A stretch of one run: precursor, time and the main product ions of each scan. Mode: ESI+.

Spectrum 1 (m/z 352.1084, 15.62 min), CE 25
strong (>30%): 102.1283
weak (<5%): 240.8912 299.2383

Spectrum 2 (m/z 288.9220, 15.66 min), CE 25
strong (>30%): 90.9773 220.9344
medium (5-30%): 86.4710 97.4781 97.4840 148.4789 216.0095

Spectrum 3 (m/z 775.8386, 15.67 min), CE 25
strong (>30%): 775.8384
medium (5-30%): 254.2480 522.5980
weak (<5%): 184.0741 193.9452 193.9644 254.2092 522.5170

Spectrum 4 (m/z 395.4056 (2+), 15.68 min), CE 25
strong (>30%): 386.8921 387.3942 395.4055
medium (5-30%): 337.8499 338.3516 522.5961
weak (<5%): 75.4080 77.6169 79.5968 80.3033 85.4363 97.2333 97.4797 97.4853 138.9767 139.1549 142.2280 172.7491 192.6122 212.1430 217.8532 223.7169

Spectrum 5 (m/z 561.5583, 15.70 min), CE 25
strong (>30%): 561.5585
weak (<5%): 97.4841 229.7816 505.4958

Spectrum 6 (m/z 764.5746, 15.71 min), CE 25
strong (>30%): 102.1283
weak (<5%): 115.1181 133.9097 384.1850 427.3392 450.4587

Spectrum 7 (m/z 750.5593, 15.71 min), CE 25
strong (>30%): 88.1128
weak (<5%): 180.9877 456.6857 474.1426

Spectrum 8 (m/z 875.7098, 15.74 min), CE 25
strong (>30%): 875.7110
medium (5-30%): 597.4917 619.4742
weak (<5%): 152.9873 184.0742 595.4706

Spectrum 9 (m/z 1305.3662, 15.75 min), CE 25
strong (>30%): 109.8740 111.9665 173.0719 184.9472 229.8881 353.1328 486.7498

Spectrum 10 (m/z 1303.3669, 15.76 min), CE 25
strong (>30%): 229.9084 230.9349 458.8427 485.7887 830.0738 876.1356 946.9394

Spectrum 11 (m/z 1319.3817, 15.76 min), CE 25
strong (>30%): 95.0534 156.9017 166.1061 404.1439 788.7711

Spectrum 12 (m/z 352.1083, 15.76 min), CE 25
strong (>30%): 102.1283
weak (<5%): 90.0625 229.8730

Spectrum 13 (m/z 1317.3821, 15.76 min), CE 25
strong (>30%): 173.8790 375.7940 624.1840 696.1365

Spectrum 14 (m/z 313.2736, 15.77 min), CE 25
strong (>30%): 186.1758 271.2257 313.2733

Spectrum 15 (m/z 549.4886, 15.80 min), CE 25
strong (>30%): 81.0706 83.0862 95.0862 549.4837
medium (5-30%): 97.1016 109.1014 123.1168 135.1172 265.2498 301.8473 354.1282 371.3924

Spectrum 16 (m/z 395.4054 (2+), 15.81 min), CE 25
strong (>30%): 386.8924 395.4059
medium (5-30%): 97.4811 387.3946 522.5976 732.7451
weak (<5%): 80.9898 82.4045 98.0415 99.1554 107.4009 177.7566 185.6019 227.5609 282.1166 297.3490 316.7758 337.8512 338.5914 358.3630 553.9561

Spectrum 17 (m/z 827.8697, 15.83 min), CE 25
strong (>30%): 827.8702
medium (5-30%): 91.9859 306.2794 522.5984
weak (<5%): 91.9794 206.9708 310.3089 522.5182 548.6096 623.6793 682.6640 784.2170

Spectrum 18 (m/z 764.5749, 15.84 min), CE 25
strong (>30%): 102.1283
weak (<5%): 152.1609

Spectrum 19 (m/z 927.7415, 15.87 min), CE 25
strong (>30%): 927.7329
medium (5-30%): 103.0827 597.4825
weak (<5%): 81.0708 83.0862 103.0764 184.0729 353.2451 363.3374 456.4497 547.4477 623.4958 645.4849 647.5019 673.5154 763.3898

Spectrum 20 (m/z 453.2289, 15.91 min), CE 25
strong (>30%): 102.1283
weak (<5%): 216.0585 230.1275 257.1728

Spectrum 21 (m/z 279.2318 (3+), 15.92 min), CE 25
strong (>30%): 80.9486 279.2316
medium (5-30%): 81.0705 84.8061 95.0857 97.4794 97.4859 107.0864 109.1016 119.0858 121.1012 149.0233 243.2109 261.2209 315.3102 322.3164 594.9737 698.2994

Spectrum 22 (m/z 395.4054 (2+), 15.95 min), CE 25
strong (>30%): 386.8923 395.4059
medium (5-30%): 97.4789 97.4853 337.8492 338.3498 387.3943 522.5934 732.7420
weak (<5%): 75.7701 82.9140 86.8917 112.8153 160.0298 193.1436 230.1818 298.7892 592.5065

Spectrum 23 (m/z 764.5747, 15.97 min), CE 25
strong (>30%): 102.1283
weak (<5%): 118.8974 163.8512 196.0575 334.9518 367.6965 397.2961 456.1879 508.9677 577.3861 613.1438 752.3923

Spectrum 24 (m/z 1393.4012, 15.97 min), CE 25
strong (>30%): 87.9014 201.7903 212.2270 310.8217 423.9940 578.5233

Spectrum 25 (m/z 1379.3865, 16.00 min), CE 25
strong (>30%): 163.8758 315.7930 1195.8250 1373.1748

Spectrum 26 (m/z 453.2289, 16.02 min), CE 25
strong (>30%): 102.1283
weak (<5%): 97.4804 102.1563 108.4009 117.2235

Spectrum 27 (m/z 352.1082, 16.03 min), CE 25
strong (>30%): 102.1283
weak (<5%): 148.9899 153.1992 192.2186

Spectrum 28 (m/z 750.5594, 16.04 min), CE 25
strong (>30%): 88.1128
medium (5-30%): 579.4691
weak (<5%): 579.3914 579.5469 586.2631 592.3929

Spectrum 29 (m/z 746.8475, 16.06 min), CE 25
strong (>30%): 746.8489
medium (5-30%): 184.0734
weak (<5%): 82.9783 82.9834 89.0606 90.0627 230.8225 281.7763 729.9073

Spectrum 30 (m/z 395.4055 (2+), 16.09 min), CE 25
strong (>30%): 386.8919 395.4055
medium (5-30%): 97.4771 97.4839 230.0879 337.8498 387.3921 732.7444
weak (<5%): 82.1385 202.2760 209.3447 262.2820 463.4705 479.9418 579.6516 638.6230 733.7333

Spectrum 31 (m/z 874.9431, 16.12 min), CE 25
strong (>30%): 548.6137 874.9436
medium (5-30%): 353.3528 601.5139
weak (<5%): 81.0705 83.0864 85.1020 95.0865 105.1000 107.0861 109.1018 135.1174 184.0747 196.9910 575.4987 577.5135 578.5289 600.5089 785.3956

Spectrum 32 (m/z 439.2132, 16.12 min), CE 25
strong (>30%): 88.1126 102.1283
medium (5-30%): 338.1384
weak (<5%): 98.8753

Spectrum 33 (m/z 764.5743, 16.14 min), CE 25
strong (>30%): 102.1283
weak (<5%): 97.0605 122.8821 126.9535 452.3493 500.3951 608.8682 714.1083

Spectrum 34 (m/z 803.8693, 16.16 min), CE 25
strong (>30%): 803.8693
medium (5-30%): 282.2793 522.5977

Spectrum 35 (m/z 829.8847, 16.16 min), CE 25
strong (>30%): 829.8849
medium (5-30%): 308.2948 522.5977
weak (<5%): 548.6149

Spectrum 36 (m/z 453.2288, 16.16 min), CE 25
strong (>30%): 102.1283
weak (<5%): 193.0849 240.0142 315.1128 347.3257 411.4753 435.3267

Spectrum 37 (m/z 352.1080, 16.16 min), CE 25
strong (>30%): 102.1283
weak (<5%): 218.1802 230.1532 263.0852

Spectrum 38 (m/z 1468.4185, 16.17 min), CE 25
strong (>30%): 274.9701 1100.6299
medium (5-30%): 114.1500 189.8582 349.8877

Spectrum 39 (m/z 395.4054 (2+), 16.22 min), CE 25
strong (>30%): 386.8922 395.4059
medium (5-30%): 97.4825 337.8498 387.3930 732.7415 782.7098
weak (<5%): 98.6799 110.3616 163.9784 223.3010 304.4611 312.6039

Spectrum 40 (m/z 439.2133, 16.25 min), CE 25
strong (>30%): 88.1126 102.1282
medium (5-30%): 82.0369 133.0869

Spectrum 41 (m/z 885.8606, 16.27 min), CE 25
strong (>30%): 80.9487 827.7036
medium (5-30%): 75.1005 839.3399 866.9626

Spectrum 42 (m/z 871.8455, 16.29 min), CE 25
strong (>30%): 77.8784 99.9449 113.9119 120.8392 145.0440 220.9615 230.1530 354.3434 433.3282 471.9138 583.1245 803.6804

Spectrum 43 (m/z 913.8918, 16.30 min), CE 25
strong (>30%): 102.1283
medium (5-30%): 85.1019

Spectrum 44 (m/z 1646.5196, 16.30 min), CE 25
strong (>30%): 834.7542
medium (5-30%): 92.7508 570.5473 592.5295 835.7565
weak (<5%): 92.7443 208.6928 523.4732 545.4554 833.7490

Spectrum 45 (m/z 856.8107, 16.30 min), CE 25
strong (>30%): 81.0706 82.9671 85.1022 147.9532 198.0451 318.3291 481.4623 523.1525 552.4952

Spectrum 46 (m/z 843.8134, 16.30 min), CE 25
strong (>30%): 523.4731 584.5628
medium (5-30%): 186.0208 405.2320 570.5458

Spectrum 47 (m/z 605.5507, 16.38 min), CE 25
strong (>30%): 95.0863 605.5491
medium (5-30%): 81.0706 83.0862 85.1019 97.1017 109.1020 111.1172 121.1016 123.1171 135.1172 149.1324 265.2527
weak (<5%): 83.0380 225.1518 235.0284 281.3271

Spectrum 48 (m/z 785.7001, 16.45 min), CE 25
strong (>30%): 785.6994
weak (<5%): 113.0419 184.0731 264.7266 688.6508

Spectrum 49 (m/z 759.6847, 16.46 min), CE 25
strong (>30%): 759.6841
medium (5-30%): 184.0740
weak (<5%): 97.8638 167.9627 191.8028 427.0367

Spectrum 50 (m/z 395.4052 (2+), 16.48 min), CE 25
strong (>30%): 386.8922 387.3936 395.4058
medium (5-30%): 97.4796 97.4861 337.8510
weak (<5%): 86.4556 87.3087 106.7981 115.2775 123.0924 162.9574 179.5818 276.3564 279.4438 645.5612

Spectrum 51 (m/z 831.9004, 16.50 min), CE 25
strong (>30%): 831.9012
medium (5-30%): 310.3106 522.5980
weak (<5%): 548.6121 571.5531 572.5557

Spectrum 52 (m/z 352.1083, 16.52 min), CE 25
strong (>30%): 102.1283
weak (<5%): 86.0152 107.8625 178.7928

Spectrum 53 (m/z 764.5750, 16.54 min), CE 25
strong (>30%): 102.1283
medium (5-30%): 97.4820
weak (<5%): 110.6339 302.0866

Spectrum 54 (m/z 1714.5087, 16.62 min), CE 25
strong (>30%): 855.7424 856.7461 881.7581 882.7607
medium (5-30%): 98.0847 577.5180 578.5212 599.5021 600.5031 625.5139 907.7723 908.7753
weak (<5%): 95.0866 97.4808 97.9733 98.0790 551.5017 573.4847 603.5336 626.5199 829.7177 830.7245

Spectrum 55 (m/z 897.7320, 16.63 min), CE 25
strong (>30%): 829.7256 897.7275
medium (5-30%): 88.0544 88.1131 172.8308 512.4039 573.4838

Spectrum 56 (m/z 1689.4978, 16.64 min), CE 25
strong (>30%): 855.7448 856.7422 881.7591 882.7613
medium (5-30%): 79.2995 97.4789 97.4857 162.9735 187.2692 196.6207 210.8696 230.1280 284.2592 287.5339 360.0668 599.4976 726.8273 759.7239 829.7187 830.7200 1399.5426 1567.1655

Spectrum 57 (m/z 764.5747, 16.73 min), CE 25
strong (>30%): 102.1283
weak (<5%): 97.4816 149.4258 226.5133 525.8920

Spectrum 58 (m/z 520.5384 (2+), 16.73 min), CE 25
strong (>30%): 499.0177 512.0250 520.5388
medium (5-30%): 184.0736 282.3156 379.8847 499.5187 512.5262 579.4480 758.7603
weak (<5%): 93.8839 97.4808 123.0921 139.5347 224.2605 337.8502 498.0130 522.5942 579.5266 713.7012 759.7678 983.0137

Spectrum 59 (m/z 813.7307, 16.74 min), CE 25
strong (>30%): 813.7307
weak (<5%): 85.1019 97.1020 184.0737 509.4933 535.5098

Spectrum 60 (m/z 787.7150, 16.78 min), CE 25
strong (>30%): 787.7144
medium (5-30%): 184.0739
weak (<5%): 421.3387 432.1680 544.2167 571.8828 749.2509

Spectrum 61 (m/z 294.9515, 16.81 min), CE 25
strong (>30%): 294.9521
medium (5-30%): 173.0898 220.8167 293.0580

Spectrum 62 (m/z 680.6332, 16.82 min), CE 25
strong (>30%): 312.2890 680.6336
medium (5-30%): 369.3510
weak (<5%): 95.0860 97.8595 133.1030 135.1167 140.1186 147.1168 156.1134 161.1329 230.0650 312.2527

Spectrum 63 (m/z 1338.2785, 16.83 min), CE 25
strong (>30%): 680.6337
medium (5-30%): 312.2891
weak (<5%): 311.2831 369.3516 679.6275 681.6364

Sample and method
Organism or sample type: Homo sapiens
Acquired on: Thermo Q Exactive Orbitrap
This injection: medium: DMEM with 10% fetal bovine serum; extract: methanol-chloroform lipid extraction; method: positive ion mode; strain: RCC4; material: renal cancer cells; genotype: STBD1 knockdown (shSTBD1)
Data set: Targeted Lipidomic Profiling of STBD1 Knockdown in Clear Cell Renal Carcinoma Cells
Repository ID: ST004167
